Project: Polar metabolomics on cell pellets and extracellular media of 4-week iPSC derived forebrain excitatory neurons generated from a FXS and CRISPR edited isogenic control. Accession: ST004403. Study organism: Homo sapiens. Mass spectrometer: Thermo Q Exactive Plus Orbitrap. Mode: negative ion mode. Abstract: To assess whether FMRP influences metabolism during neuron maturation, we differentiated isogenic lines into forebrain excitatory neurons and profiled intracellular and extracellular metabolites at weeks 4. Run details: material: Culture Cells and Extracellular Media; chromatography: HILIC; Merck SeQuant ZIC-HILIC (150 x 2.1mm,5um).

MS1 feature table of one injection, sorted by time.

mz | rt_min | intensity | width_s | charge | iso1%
339.200 | 6.41 | 1.7e5 | 61 | 1 | 25
262.029 | 6.41 | 1.7e5 | 13 | - | -
146.965 | 6.41 | 1.0e5 | 16 | - | -
140.985 | 6.41 | 8.1e4 | 29 | - | -
121.087 | 6.44 | 2.4e5 | 14 | - | -
208.934 | 6.44 | 1.8e5 | 20 | - | -
297.153 | 6.44 | 1.6e5 | 62 | - | -
187.097 | 6.44 | 1.3e5 | 24 | - | -
134.972 | 6.44 | 1.1e5 | 21 | - | -
174.061 | 6.44 | 1.0e5 | 14 | - | -
132.867 | 6.44 | 9.3e4 | 13 | - | -
234.041 | 6.44 | 9.2e4 | 11 | - | -
136.990 | 6.44 | 7.9e4 | 26 | - | -
117.068 | 6.46 | 4.0e5 | 13 | - | -
203.057 | 6.46 | 1.6e5 | 4 | - | -
230.068 | 6.46 | 1.4e5 | 3 | - | -
207.088 | 6.46 | 1.1e5 | 4 | - | -
253.117 | 6.48 | 2.9e5 | 4 | - | -
116.031 | 6.48 | 1.6e5 | 6 | - | -
116.085 | 6.48 | 1.0e5 | 11 | - | -
116.066 | 6.51 | 4.8e5 | 7 | - | -
146.024 | 6.51 | 1.7e5 | 107 | - | -
80.010 | 6.51 | 9.5e4 | 11 | - | -
251.101 | 6.53 | 5.0e5 | 9 | - | -
116.076 | 6.53 | 3.9e5 | 19 | - | -
234.100 | 6.53 | 8.1e4 | 7 | - | -
226.084 | 6.53 | 7.9e4 | 7 | - | -
216.089 | 6.56 | 4.8e5 | 11 | - | -
201.078 | 6.56 | 4.0e5 | 11 | - | -
214.073 | 6.56 | 3.8e5 | 7 | - | -
108.038 | 6.56 | 3.3e5 | 13 | - | -
161.082 | 6.56 | 3.3e5 | 10 | - | -
174.067 | 6.56 | 3.2e5 | 11 | - | -
138.030 | 6.56 | 3.0e5 | 11 | - | -
151.050 | 6.56 | 3.0e5 | 11 | - | -
117.019 | 6.56 | 3.0e5 | 6 | - | -
203.093 | 6.56 | 2.5e5 | 13 | - | -
160.062 | 6.56 | 2.4e5 | 11 | - | -
114.050 | 6.56 | 2.3e5 | 7 | - | -
76.003 | 6.56 | 2.3e5 | 6 | - | -
135.030 | 6.56 | 2.3e5 | 7 | - | -
115.014 | 6.56 | 1.8e5 | 10 | - | -
172.070 | 6.56 | 1.8e5 | 9 | - | -
149.035 | 6.56 | 1.7e5 | 10 | - | -
185.046 | 6.56 | 1.6e5 | 11 | - | -
79.029 | 6.56 | 1.6e5 | 7 | - | -
170.046 | 6.56 | 1.4e5 | 11 | - | -
190.062 | 6.56 | 1.4e5 | 10 | - | -
219.088 | 6.56 | 1.3e5 | 9 | - | -
115.029 | 6.56 | 1.3e5 | 11 | - | -
167.057 | 6.56 | 1.3e5 | 44 | - | -
126.019 | 6.56 | 1.2e5 | 6 | - | -
137.071 | 6.56 | 1.2e5 | 10 | - | -
206.068 | 6.56 | 1.1e5 | 7 | - | -
121.059 | 6.56 | 1.1e5 | 6 | - | -
153.066 | 6.56 | 1.0e5 | 14 | - | -
84.044 | 6.56 | 1.0e5 | 11 | - | -
220.084 | 6.56 | 9.8e4 | 6 | - | -
155.946 | 6.56 | 9.3e4 | 42 | - | -
182.056 | 6.56 | 8.9e4 | 9 | - | -
71.012 | 6.56 | 8.6e4 | 17 | - | -
168.041 | 6.56 | 8.3e4 | 10 | - | -
99.055 | 6.56 | 7.8e4 | 13 | - | -
288.022 | 6.56 | 2.9e5 | 10 | - | -
227.105 | 6.56 | 1.2e5 | 11 | - | -
95.979 | 6.58 | 4.6e5 | 77 | - | -
212.094 | 6.58 | 3.8e5 | 11 | - | -
154.061 | 6.58 | 3.6e5 | 23 | - | -
225.089 | 6.58 | 3.5e5 | 6 | - | -
228.089 | 6.58 | 3.1e5 | 6 | 1 | 17
243.100 | 6.58 | 2.4e5 | 7 | 1 | 5
260.013 | 6.58 | 2.1e5 | 9 | - | -
255.100 | 6.58 | 2.0e5 | 6 | - | -
154.048 | 6.58 | 1.9e5 | 11 | - | -
176.057 | 6.58 | 1.7e5 | 10 | - | -
291.094 | 6.58 | 1.7e5 | 7 | 1 | 14
241.084 | 6.58 | 1.6e5 | 6 | - | -
232.084 | 6.58 | 1.6e5 | 6 | - | -
229.084 | 6.58 | 1.6e5 | 6 | 1 | 4
106.048 | 6.58 | 1.5e5 | 9 | - | -
226.073 | 6.58 | 1.5e5 | 6 | - | -
224.094 | 6.58 | 1.4e5 | 6 | 1 | 6
257.116 | 6.58 | 1.4e5 | 6 | - | -
223.074 | 6.58 | 1.2e5 | 6 | - | -
227.068 | 6.58 | 1.2e5 | 6 | - | -
214.109 | 6.58 | 1.2e5 | 11 | - | -
267.100 | 6.58 | 1.2e5 | 7 | - | -
222.078 | 6.58 | 1.1e5 | 7 | - | -
226.110 | 6.58 | 1.1e5 | 6 | - | -
195.067 | 6.58 | 1.0e5 | 6 | - | -
264.101 | 6.58 | 1.0e5 | 6 | - | -
282.111 | 6.58 | 9.9e4 | 7 | - | -
268.096 | 6.58 | 8.9e4 | 7 | - | -
232.026 | 6.58 | 8.8e4 | 9 | - | -
259.095 | 6.58 | 8.6e4 | 7 | - | -
269.080 | 6.58 | 8.2e4 | 4 | - | -
258.100 | 6.58 | 8.2e4 | 7 | - | -
136.087 | 6.58 | 8.2e4 | 6 | - | -
273.111 | 6.58 | 8.2e4 | 7 | - | -
296.127 | 6.58 | 8.1e4 | 6 | - | -
114.050 | 6.60 | 4.7e5 | 7 | - | -
169.097 | 6.60 | 4.4e5 | 28 | - | -
121.028 | 6.60 | 3.9e5 | 56 | - | -
128.009 | 6.60 | 3.2e5 | 10 | - | -
168.033 | 6.60 | 3.0e5 | 10 | - | -
340.104 | 6.60 | 2.8e5 | 15 | 1 | 25
114.047 | 6.60 | 2.7e5 | 9 | - | -
172.046 | 6.60 | 1.2e5 | 14 | - | -
269.100 | 6.60 | 1.1e5 | 10 | - | -
236.105 | 6.61 | 9.2e4 | 23 | - | -
105.018 | 6.63 | 3.0e5 | 11 | - | -
96.976 | 6.63 | 2.8e5 | 96 | - | -
221.154 | 6.63 | 1.9e5 | 20 | - | -
152.001 | 6.63 | 1.7e5 | 14 | - | -
118.050 | 6.63 | 1.6e5 | 18 | - | -
135.011 | 6.63 | 1.4e5 | 27 | - | -
339.094 | 6.63 | 1.1e5 | 9 | - | -
96.984 | 6.63 | 9.9e4 | 14 | - | -
353.145 | 6.63 | 7.5e4 | 7 | - | -
242.041 | 6.63 | 1.5e5 | 8 | - | -
317.112 | 6.63 | 1.3e5 | 7 | - | -
354.032 | 6.65 | 5.0e5 | 6 | 1 | 13
170.996 | 6.65 | 3.6e5 | 83 | - | -
119.072 | 6.65 | 1.6e5 | 11 | - | -
140.985 | 6.65 | 1.3e5 | 16 | - | -
336.899 | 6.65 | 9.1e4 | 33 | - | -
427.087 | 6.65 | 8.3e4 | 6 | - | -
301.077 | 6.65 | 2.2e5 | 8 | 1 | 6
202.048 | 6.67 | 7.1e5 | 11 | - | -
97.039 | 6.67 | 6.5e5 | 13 | - | -
152.046 | 6.67 | 5.5e5 | 11 | - | -
94.003 | 6.67 | 5.1e5 | 11 | - | -
166.061 | 6.67 | 4.5e5 | 13 | - | -
150.030 | 6.67 | 4.5e5 | 13 | - | -
191.057 | 6.67 | 3.9e5 | 13 | - | -
115.052 | 6.67 | 3.9e5 | 13 | - | -
140.046 | 6.67 | 3.3e5 | 13 | - | -
176.057 | 6.67 | 2.5e5 | 11 | - | -
168.041 | 6.67 | 1.7e5 | 8 | - | -
126.030 | 6.67 | 1.7e5 | 11 | - | -
136.014 | 6.67 | 1.7e5 | 11 | - | -
153.030 | 6.67 | 1.7e5 | 13 | - | -
220.083 | 6.67 | 1.5e5 | 11 | - | -
123.030 | 6.67 | 1.5e5 | 10 | - | -
234.100 | 6.67 | 1.3e5 | 6 | - | -
259.095 | 6.67 | 1.3e5 | 6 | - | -
231.088 | 6.67 | 1.3e5 | 10 | - | -
215.009 | 6.67 | 1.1e5 | 54 | - | -
123.044 | 6.67 | 1.0e5 | 44 | - | -
221.068 | 6.67 | 7.7e4 | 4 | - | -
182.056 | 6.67 | 7.6e4 | 6 | - | -
146.035 | 6.70 | 7.0e5 | 10 | - | -
93.033 | 6.70 | 5.6e5 | 483 | - | -
210.078 | 6.70 | 5.4e5 | 13 | - | -
111.019 | 6.70 | 4.8e5 | 13 | - | -
196.062 | 6.70 | 4.7e5 | 11 | - | -
212.094 | 6.70 | 3.6e5 | 13 | - | -
390.065 | 6.70 | 3.4e5 | 10 | - | -
114.063 | 6.70 | 3.3e5 | 10 | - | -
151.050 | 6.70 | 3.2e5 | 10 | - | -
176.082 | 6.70 | 2.6e5 | 11 | - | -
114.061 | 6.70 | 2.6e5 | 9 | - | -
405.105 | 6.70 | 2.2e5 | 7 | 1 | 11
149.054 | 6.70 | 2.1e5 | 10 | - | -
122.071 | 6.70 | 2.0e5 | 11 | - | -
98.035 | 6.70 | 2.0e5 | 11 | - | -
162.030 | 6.70 | 2.0e5 | 13 | - | -
163.039 | 6.70 | 1.9e5 | 8 | - | -
201.089 | 6.70 | 1.7e5 | 10 | - | -
187.073 | 6.70 | 1.6e5 | 10 | - | -
172.070 | 6.70 | 1.6e5 | 14 | - | -
441.138 | 6.70 | 1.5e5 | 9 | 1 | 16
93.045 | 6.70 | 1.5e5 | 10 | - | -
156.066 | 6.70 | 1.5e5 | 24 | - | -
391.155 | 6.70 | 1.5e5 | 8 | - | -
119.035 | 6.70 | 1.3e5 | 8 | - | -
141.030 | 6.70 | 1.3e5 | 11 | - | -
399.097 | 6.70 | 1.3e5 | 6 | 1 | 10
242.068 | 6.70 | 1.3e5 | 4 | - | -
266.116 | 6.70 | 1.2e5 | 10 | - | -
241.121 | 6.70 | 1.1e5 | 8 | - | -
214.109 | 6.70 | 1.1e5 | 7 | - | -
271.095 | 6.70 | 9.8e4 | 7 | - | -
244.120 | 6.70 | 9.5e4 | 11 | - | -
83.013 | 6.70 | 9.0e4 | 40 | - | -
139.014 | 6.70 | 8.8e4 | 14 | - | -
230.068 | 6.70 | 1.4e5 | 11 | - | -
622.212 | 6.70 | 1.4e5 | 7 | 1 | 27
294.111 | 6.70 | 8.8e4 | 10 | - | -
114.095 | 6.72 | 1.5e5 | 8 | - | -
130.050 | 6.72 | 1.4e5 | 66 | - | -
150.055 | 6.72 | 1.2e5 | 11 | - | -
212.075 | 6.72 | 1.1e5 | 46 | - | -
558.216 | 6.72 | 9.3e4 | 18 | 1 | 16
72.992 | 6.72 | 8.5e4 | 13 | - | -
161.046 | 6.74 | 6.1e5 | 11 | - | -
158.046 | 6.74 | 4.6e5 | 10 | - | -
164.046 | 6.74 | 4.4e5 | 13 | - | -
186.086 | 6.74 | 4.1e5 | 14 | - | -
158.035 | 6.74 | 3.6e5 | 10 | - | -
147.030 | 6.74 | 3.3e5 | 10 | - | -
199.062 | 6.74 | 2.8e5 | 10 | - | -
169.051 | 6.74 | 2.7e5 | 13 | - | -
241.084 | 6.74 | 2.4e5 | 10 | - | -
135.019 | 6.74 | 2.3e5 | 11 | - | -
217.073 | 6.74 | 2.0e5 | 11 | - | -
212.057 | 6.74 | 2.0e5 | 10 | - | -
232.084 | 6.74 | 1.8e5 | 10 | - | -
253.085 | 6.74 | 1.7e5 | 16 | - | -
269.116 | 6.74 | 1.6e5 | 10 | - | -
244.084 | 6.74 | 1.6e5 | 10 | - | -
181.051 | 6.74 | 1.5e5 | 8 | - | -
100.003 | 6.74 | 1.4e5 | 14 | - | -
215.057 | 6.74 | 1.2e5 | 18 | - | -
170.072 | 6.74 | 1.2e5 | 10 | - | -
96.044 | 6.74 | 1.2e5 | 24 | - | -
141.020 | 6.74 | 1.1e5 | 6 | - | -
253.121 | 6.74 | 1.0e5 | 7 | - | -
273.111 | 6.74 | 9.3e4 | 10 | - | -
221.068 | 6.74 | 9.1e4 | 8 | - | -
269.080 | 6.74 | 8.8e4 | 4 | - | -
235.074 | 6.74 | 8.8e4 | 8 | - | -
206.068 | 6.74 | 8.7e4 | 8 | - | -
250.085 | 6.74 | 8.3e4 | 6 | - | -
283.096 | 6.74 | 7.9e4 | 7 | - | -
225.089 | 6.75 | 4.8e5 | 10 | 1 | 11
243.100 | 6.75 | 2.9e5 | 10 | - | -
255.100 | 6.75 | 2.2e5 | 10 | - | -
242.105 | 6.75 | 2.0e5 | 6 | - | -
658.245 | 6.75 | 1.7e5 | 8 | - | -
252.101 | 6.75 | 1.6e5 | 10 | - | -
227.068 | 6.75 | 1.1e5 | 10 | - | -
231.100 | 6.75 | 9.4e4 | 11 | - | -
93.008 | 6.77 | 7.3e5 | 11 | - | -
198.078 | 6.77 | 7.2e5 | 13 | - | -
160.051 | 6.77 | 6.8e5 | 11 | - | -
125.035 | 6.77 | 6.8e5 | 13 | - | -
149.046 | 6.77 | 6.8e5 | 13 | - | -
173.083 | 6.77 | 6.6e5 | 11 | - | -
173.046 | 6.77 | 6.4e5 | 11 | - | -
137.035 | 6.77 | 6.0e5 | 13 | - | -
190.073 | 6.77 | 5.5e5 | 13 | - | -
108.055 | 6.77 | 5.3e5 | 13 | - | -
116.024 | 6.77 | 5.2e5 | 11 | - | -
201.078 | 6.77 | 5.1e5 | 11 | - | -
119.024 | 6.77 | 5.0e5 | 10 | - | -
96.055 | 6.77 | 4.8e5 | 11 | - | -
183.067 | 6.77 | 4.7e5 | 11 | - | -
117.020 | 6.77 | 4.4e5 | 10 | - | -
214.073 | 6.77 | 4.3e5 | 11 | - | -
123.019 | 6.77 | 4.3e5 | 13 | - | -
156.056 | 6.77 | 4.2e5 | 11 | - | -
120.019 | 6.77 | 3.9e5 | 10 | - | -
119.060 | 6.77 | 3.9e5 | 11 | - | -
135.030 | 6.77 | 3.9e5 | 10 | - | -
108.038 | 6.77 | 3.9e5 | 11 | - | -
165.077 | 6.77 | 3.7e5 | 11 | - | -
164.082 | 6.77 | 3.6e5 | 10 | - | -
162.078 | 6.77 | 3.6e5 | 10 | - | -
188.057 | 6.77 | 3.6e5 | 11 | - | -
191.093 | 6.77 | 3.5e5 | 11 | - | -
139.050 | 6.77 | 3.4e5 | 13 | - | -
155.035 | 6.77 | 3.4e5 | 10 | - | -
200.057 | 6.77 | 3.4e5 | 11 | - | -
203.093 | 6.77 | 3.4e5 | 11 | - | -
160.062 | 6.77 | 3.3e5 | 11 | - | -
178.061 | 6.77 | 3.0e5 | 13 | - | -
135.067 | 6.77 | 2.9e5 | 13 | - | -
142.040 | 6.77 | 2.7e5 | 10 | - | -
176.046 | 6.77 | 2.7e5 | 10 | - | -
188.094 | 6.77 | 2.7e5 | 10 | - | -
199.073 | 6.77 | 2.6e5 | 11 | - | -
205.073 | 6.77 | 2.6e5 | 13 | - | -
143.035 | 6.77 | 2.4e5 | 13 | - | -
115.029 | 6.77 | 2.3e5 | 10 | - | -
137.046 | 6.77 | 2.2e5 | 11 | - | -
104.024 | 6.77 | 2.2e5 | 11 | - | -
203.057 | 6.77 | 2.1e5 | 11 | - | -
118.004 | 6.77 | 2.0e5 | 8 | - | -
197.083 | 6.77 | 2.0e5 | 10 | - | -
177.041 | 6.77 | 1.9e5 | 10 | - | -
182.047 | 6.77 | 1.9e5 | 11 | - | -
170.046 | 6.77 | 1.9e5 | 10 | - | -
117.045 | 6.77 | 1.9e5 | 11 | - | -
240.089 | 6.77 | 1.8e5 | 10 | - | -
454.199 | 6.77 | 1.8e5 | 16 | - | -
251.105 | 6.77 | 1.8e5 | 8 | - | -
218.068 | 6.77 | 1.7e5 | 11 | - | -
146.046 | 6.77 | 1.7e5 | 10 | - | -
149.035 | 6.77 | 1.7e5 | 11 | - | -
125.071 | 6.77 | 1.6e5 | 28 | - | -
149.082 | 6.77 | 1.5e5 | 10 | - | -
107.060 | 6.77 | 1.4e5 | 10 | - | -
94.040 | 6.77 | 1.4e5 | 11 | - | -
178.073 | 6.77 | 1.4e5 | 7 | - | -
119.043 | 6.77 | 1.4e5 | 10 | - | -
282.111 | 6.77 | 1.3e5 | 11 | - | -
126.019 | 6.77 | 1.3e5 | 7 | - | -
246.100 | 6.77 | 1.3e5 | 11 | - | -
192.077 | 6.77 | 1.3e5 | 10 | - | -
73.016 | 6.77 | 1.3e5 | 13 | - | -
168.077 | 6.77 | 1.2e5 | 11 | - | -
189.041 | 6.77 | 1.2e5 | 10 | - | -
155.045 | 6.77 | 1.2e5 | 13 | - | -
222.078 | 6.77 | 1.0e5 | 11 | - | -
188.082 | 6.77 | 1.0e5 | 8 | - | -
186.067 | 6.77 | 9.6e4 | 8 | - | -
240.100 | 6.77 | 9.3e4 | 6 | - | -
152.001 | 6.77 | 8.5e4 | 11 | - | -
260.115 | 6.77 | 8.3e4 | 4 | - | -
235.083 | 6.77 | 7.9e4 | 4 | - | -
265.121 | 6.77 | 7.7e4 | 4 | - | -
228.089 | 6.79 | 5.0e5 | 10 | 1 | 12
135.044 | 6.79 | 3.8e5 | 36 | - | -
127.050 | 6.79 | 3.4e5 | 30 | - | -
239.105 | 6.79 | 3.0e5 | 10 | - | -
226.073 | 6.79 | 2.9e5 | 10 | - | -
230.105 | 6.79 | 2.8e5 | 10 | - | -
224.094 | 6.79 | 2.3e5 | 6 | - | -
229.084 | 6.79 | 2.3e5 | 10 | - | -
223.074 | 6.79 | 1.8e5 | 10 | - | -
216.203 | 6.79 | 1.7e5 | 8 | - | -
227.105 | 6.79 | 1.7e5 | 10 | - | -
137.071 | 6.79 | 1.4e5 | 11 | - | -
279.094 | 6.79 | 1.3e5 | 15 | - | -
226.109 | 6.79 | 1.3e5 | 11 | - | -
234.100 | 6.79 | 1.3e5 | 6 | - | -
249.090 | 6.79 | 1.2e5 | 10 | - | -
268.096 | 6.79 | 1.2e5 | 8 | - | -
281.116 | 6.79 | 1.1e5 | 10 | - | -
258.100 | 6.79 | 1.1e5 | 11 | - | -
92.013 | 6.79 | 1.0e5 | 10 | - | -
239.069 | 6.79 | 9.6e4 | 10 | - | -
226.085 | 6.79 | 9.1e4 | 8 | - | -
285.111 | 6.79 | 8.6e4 | 10 | - | -
254.116 | 6.79 | 8.4e4 | 7 | - | -
256.121 | 6.79 | 8.0e4 | 10 | - | -
233.104 | 6.79 | 7.9e4 | 10 | - | -
283.132 | 6.79 | 7.7e4 | 4 | - | -
292.132 | 6.79 | 7.7e4 | 4 | - | -
252.089 | 6.79 | 7.6e4 | 8 | - | -
140.071 | 6.82 | 1.4e5 | 63 | - | -
103.039 | 6.82 | 1.2e5 | 62 | - | -
103.998 | 6.82 | 1.1e5 | 36 | - | -
489.126 | 6.82 | 8.8e4 | 18 | - | -
121.028 | 6.84 | 5.0e5 | 53 | - | -
133.065 | 6.84 | 1.4e5 | 36 | - | -
145.061 | 6.84 | 1.3e5 | 13 | - | -
316.025 | 6.84 | 1.3e5 | 12 | 1 | 6
117.055 | 6.84 | 8.7e4 | 16 | - | -
113.071 | 6.84 | 8.4e4 | 7 | - | -
459.190 | 6.84 | 8.0e4 | 24 | - | -
710.250 | 6.84 | 7.8e4 | 6 | - | -
694.277 | 6.84 | 5.4e5 | 13 | - | -
427.187 | 6.84 | 1.8e5 | 18 | 1 | 14
672.282 | 6.84 | 1.3e5 | 12 | - | -
239.140 | 6.86 | 1.3e5 | 94 | - | -
219.106 | 6.86 | 8.3e4 | 10 | - | -
471.162 | 6.89 | 2.3e5 | 12 | - | -
199.091 | 6.89 | 1.7e5 | 17 | - | -
695.280 | 6.89 | 1.6e5 | 13 | 1 | 36
437.208 | 6.89 | 1.2e5 | 20 | - | -
106.048 | 6.89 | 9.0e4 | 13 | - | -
213.186 | 6.91 | 8.6e4 | 29 | - | -
117.020 | 6.93 | 2.9e5 | 6 | - | -
203.082 | 6.93 | 2.4e5 | 13 | - | -
227.093 | 6.93 | 1.2e5 | 4 | - | -
118.004 | 6.93 | 1.2e5 | 17 | - | -
186.067 | 6.93 | 9.7e4 | 10 | - | -
190.081 | 6.93 | 8.9e4 | 6 | - | -
258.100 | 6.93 | 8.2e4 | 6 | - | -
215.057 | 6.93 | 7.8e4 | 10 | - | -
147.030 | 6.96 | 2.9e5 | 7 | - | -
155.035 | 6.96 | 2.6e5 | 7 | - | -
143.035 | 6.96 | 2.1e5 | 7 | - | -
147.055 | 6.96 | 1.7e5 | 7 | - | -
132.039 | 6.96 | 1.7e5 | 7 | - | -
107.037 | 6.96 | 1.6e5 | 9 | - | -
76.003 | 6.96 | 1.5e5 | 7 | - | -
170.046 | 6.96 | 1.5e5 | 9 | - | -
115.014 | 6.96 | 1.5e5 | 16 | - | -
223.074 | 6.96 | 1.5e5 | 7 | - | -
246.100 | 6.96 | 1.4e5 | 6 | - | -
172.070 | 6.96 | 1.4e5 | 16 | - | -
176.057 | 6.96 | 1.4e5 | 14 | - | -
189.041 | 6.96 | 1.3e5 | 11 | - | -
119.043 | 6.96 | 1.2e5 | 10 | - | -
144.019 | 6.96 | 1.2e5 | 7 | - | -
131.043 | 6.96 | 1.2e5 | 10 | - | -
207.088 | 6.96 | 1.2e5 | 13 | - | -
146.046 | 6.96 | 1.1e5 | 7 | - | -
227.069 | 6.96 | 1.1e5 | 4 | - | -
178.073 | 6.96 | 1.1e5 | 7 | - | -
106.036 | 6.96 | 1.1e5 | 4 | - | -
231.100 | 6.96 | 1.1e5 | 4 | - | -
281.116 | 6.96 | 1.0e5 | 7 | - | -
249.090 | 6.96 | 1.0e5 | 10 | - | -
192.077 | 6.96 | 1.0e5 | 14 | - | -
197.058 | 6.96 | 9.9e4 | 6 | - | -
221.068 | 6.96 | 9.8e4 | 4 | - | -
